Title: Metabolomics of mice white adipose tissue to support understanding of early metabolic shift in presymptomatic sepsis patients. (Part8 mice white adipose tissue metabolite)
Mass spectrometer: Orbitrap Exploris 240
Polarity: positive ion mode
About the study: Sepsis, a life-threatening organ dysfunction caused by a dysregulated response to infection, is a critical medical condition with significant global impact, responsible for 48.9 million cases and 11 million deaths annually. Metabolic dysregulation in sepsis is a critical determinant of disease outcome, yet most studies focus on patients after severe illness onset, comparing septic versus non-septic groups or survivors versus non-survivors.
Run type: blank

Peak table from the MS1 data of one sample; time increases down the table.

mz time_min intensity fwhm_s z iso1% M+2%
125.096 8.87 1.0e5 41 - - -
248.258 8.88 4.4e5 3 - - -
344.186 8.88 2.3e5 3 - - -
177.091 8.88 2.3e5 3 - - -
328.215 8.88 1.6e5 3 - - -
548.452 8.88 9.8e4 14 - - -
99.080 8.88 9.7e4 5 - - -
223.096 8.89 3.9e5 4 - - -
361.327 8.89 1.2e5 11 - - -
228.232 8.89 8.1e4 4 - - -
309.119 8.91 2.9e5 3 - - -
445.276 8.91 1.8e5 4 - - -
327.264 8.91 1.3e5 3 - - -
326.146 8.91 1.1e5 7 - - -
267.268 8.91 1.1e5 11 - - -
415.211 8.91 7.0e4 3 - - -
109.065 8.91 6.9e4 4 - - -
246.178 8.91 6.7e4 7 - - -
332.293 8.92 2.8e5 9 - - -
87.077 8.92 2.5e5 7 - - -
374.327 8.92 1.6e5 3 - - -
236.072 8.92 1.1e5 11 - - -
385.137 8.92 8.4e4 4 - - -
137.096 8.92 7.1e4 5 - - -
520.333 8.92 7.0e4 5 - - -
281.173 8.93 4.3e5 3 - - -
203.128 8.93 4.0e5 9 - - -
378.249 8.93 3.0e5 3 - - -
143.070 8.93 3.0e5 4 - - -
111.044 8.93 2.0e5 9 - - -
226.141 8.93 1.4e5 11 - - -
195.174 8.93 1.1e5 3 - - -
217.068 8.93 1.1e5 12 - - -
359.243 8.93 9.6e4 3 - - -
149.045 8.94 4.4e5 4 - - -
411.094 8.94 4.1e5 3 - - -
381.297 8.94 3.2e5 11 1 29 -
163.061 8.94 3.1e5 3 - - -
181.071 8.94 3.1e5 4 - - -
224.063 8.94 2.5e5 3 - - -
281.051 8.94 2.2e5 3 - - -
225.061 8.94 1.9e5 3 - - -
300.062 8.94 1.2e5 3 - - -
355.070 8.94 1.2e5 3 - - -
413.266 8.94 1.0e5 9 - - -
190.077 8.94 9.1e4 9 - - -
287.149 8.94 8.2e4 7 - - -
144.983 8.94 7.2e4 8 - - -
173.117 8.95 1.1e5 25 - - -
86.060 8.95 8.8e4 3 - - -
98.079 8.95 7.5e4 8 - - -
103.075 8.95 6.9e4 7 - - -
537.535 8.95 6.8e4 8 - - -
256.227 8.97 1.2e5 4 - - -
246.862 8.97 9.1e4 10 - - -
198.185 8.97 8.3e4 9 - - -
446.801 8.97 8.3e4 11 - - -
330.210 8.98 1.9e5 7 - - -
758.569 8.98 1.5e5 81 - - -
139.112 8.98 9.4e4 22 - - -
359.290 8.99 4.2e5 4 - - -
317.115 8.99 3.7e5 3 - - -
579.293 8.99 2.3e5 3 - - -
207.174 8.99 1.7e5 11 - - -
250.178 8.99 1.3e5 12 - - -
324.217 8.99 1.2e5 3 - - -
548.504 8.99 1.2e5 11 - - -
128.107 8.99 1.1e5 9 - - -
711.505 8.99 1.1e5 3 2 77 -
335.165 8.99 8.9e4 3 - - -
175.090 8.99 8.1e4 14 - - -
291.195 8.99 6.8e4 10 - - -
134.959 9.00 8.7e4 9 - - -
129.055 9.01 3.7e5 3 - - -
277.237 9.01 3.5e5 3 - - -
217.143 9.01 3.3e5 5 - - -
332.331 9.01 2.7e5 3 - - -
258.279 9.01 1.2e5 3 - - -
654.259 9.01 1.0e5 10 - - -
221.117 9.01 1.0e5 21 - - -
403.233 9.01 9.3e4 3 - - -
99.080 9.01 8.3e4 3 - - -
359.243 9.02 3.1e5 5 - - -
394.280 9.02 1.1e5 3 - - -
193.122 9.02 7.3e4 3 - - -
293.209 9.04 2.0e5 5 - - -
520.333 9.04 1.1e5 15 - - -
84.044 9.04 8.8e4 16 - - -
187.133 9.04 7.3e4 5 - - -
150.112 9.04 6.8e4 5 - - -
313.177 9.05 1.4e5 3 - - -
521.327 9.05 9.7e4 6 - - -
200.128 9.05 9.4e4 42 - - -
183.174 9.06 2.6e5 5 - - -
410.292 9.06 1.1e5 5 - - -
503.822 9.06 1.1e5 37 - - -
495.224 9.06 8.8e4 18 - - -
127.112 9.06 7.6e4 16 - - -
281.912 9.06 6.9e4 11 - - -
355.215 9.07 4.2e5 3 - - -
